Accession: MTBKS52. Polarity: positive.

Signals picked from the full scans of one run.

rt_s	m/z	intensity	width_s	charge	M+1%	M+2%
1079	513.857	7.1e0	3	-	-	-
1079	121.955	4.4e0	4	-	-	-
1079	509.732	2.5e1	4	-	-	-
1079	109.023	1.8e1	11	-	-	-
1079	108.964	1.3e1	3	-	-	-
1079	595.649	6.1e0	4	-	-	-
1079	266.877	5.1e0	5	-	-	-
1079	151.992	4.4e0	3	-	-	-
1080	276.902	3.1e1	9	-	-	-
1080	262.862	2.5e1	6	-	-	-
1080	238.372	1.7e1	5	-	-	-
1080	127.968	1.6e1	9	-	-	-
1080	165.986	1.6e1	5	-	-	-
1080	127.458	1.5e1	11	-	-	-
1080	334.801	1.4e1	3	-	-	-
1080	187.967	1.2e1	5	-	-	-
1080	134.476	8.1e0	6	-	-	-
1080	138.961	7.7e0	9	-	-	-
1081	146.977	2.3e1	3	-	-	-
1081	597.653	1.7e1	11	-	-	-
1081	122.966	6.1e0	5	-	-	-
1081	102.097	5.1e0	3	-	-	-
1081	186.426	8.1e0	5	-	-	-
1081	581.670	8.1e0	6	-	-	-
1081	362.795	7.1e0	7	-	-	-
1082	185.987	1.4e1	6	-	-	-
1082	266.877	5.1e0	5	-	-	-
1082	129.957	1.8e1	10	-	-	-
1082	288.909	1.8e1	4	-	-	-
1082	409.791	1.6e1	4	-	-	-
1082	180.995	1.1e1	6	-	-	-
1082	527.717	7.1e0	6	-	-	-
1082	457.737	6.1e0	4	-	-	-
1083	238.376	1.6e1	7	-	-	-
1083	277.911	9.1e0	5	-	-	-
1084	291.861	1.3e1	3	-	-	-
1084	145.936	3.4e1	3	-	-	-
1084	112.962	3.1e1	15	-	-	-
1084	451.802	1.6e1	4	-	-	-
1084	361.805	1.6e1	5	-	-	-
1084	193.931	1.1e1	7	-	-	-
1085	126.974	1.8e1	5	-	-	-
1085	610.649	3.0e0	3	-	-	-
1085	136.464	1.1e1	5	-	-	-
1086	117.944	2.3e1	4	-	-	-
1086	153.003	8.1e0	3	-	-	-
1086	131.977	2.1e1	4	-	-	-
1086	117.936	1.8e1	5	-	-	-
1086	151.954	1.3e1	6	-	-	-
1087	127.461	1.0e1	4	-	-	-
1087	302.893	6.1e0	4	-	-	-
1087	318.805	2.9e1	5	-	-	-
1087	131.935	8.1e0	7	-	-	-
1088	124.965	1.0e1	5	-	-	-
1088	130.012	4.2e0	7	-	-	-
1089	117.969	1.4e1	7	-	-	-
1089	102.015	7.7e0	6	-	-	-
1089	595.628	6.1e0	5	-	-	-
1089	149.961	2.6e1	6	-	-	-
1090	140.961	2.6e1	3	-	-	-
1090	156.976	2.2e1	4	-	-	-
1090	158.006	1.2e1	5	-	-	-
1090	180.992	8.3e0	6	-	-	-
1091	115.970	3.5e1	7	-	-	-
1091	260.894	1.3e1	4	-	-	-
1092	285.893	1.1e1	9	-	-	-
1092	101.971	5.1e0	5	-	-	-
1092	135.952	5.1e0	4	-	-	-
1093	126.977	1.5e1	4	-	-	-
1093	295.887	9.1e0	3	-	-	-
1093	155.980	9.1e0	2	-	-	-
1093	139.025	3.0e0	3	-	-	-
1094	100.512	1.8e1	15	-	-	-
1094	336.863	4.1e0	6	-	-	-
1094	476.725	3.0e0	3	-	-	-
1094	114.972	3.8e1	5	-	-	-
1094	101.965	9.1e0	5	-	-	-
1094	338.843	8.1e0	5	-	-	-
1094	138.979	7.1e0	5	-	-	-
1094	165.448	6.1e0	7	-	-	-
1094	600.674	4.1e0	3	-	-	-
1094	422.820	2.0e0	4	-	-	-
1095	126.971	1.9e1	9	-	-	-
1095	262.868	1.5e1	6	-	-	-
1095	153.953	8.6e0	3	-	-	-
1095	137.963	7.5e0	7	-	-	-
1095	160.978	5.1e0	3	-	-	-
1095	199.995	4.2e0	4	-	-	-
1095	142.235	2.0e0	4	-	-	-
1095	300.904	8.1e0	4	-	-	-
1095	218.868	8.1e0	5	-	-	-
1095	151.952	5.1e0	8	-	-	-
1095	144.935	4.1e0	4	-	-	-
1095	142.469	3.0e0	3	-	-	-
1096	261.870	1.1e1	7	-	-	-
1096	305.916	8.1e0	4	-	-	-
1096	110.521	7.1e0	4	-	-	-
1097	425.783	4.1e0	2	-	-	-
1097	208.948	4.1e0	4	-	-	-
1097	204.982	3.0e0	4	-	-	-
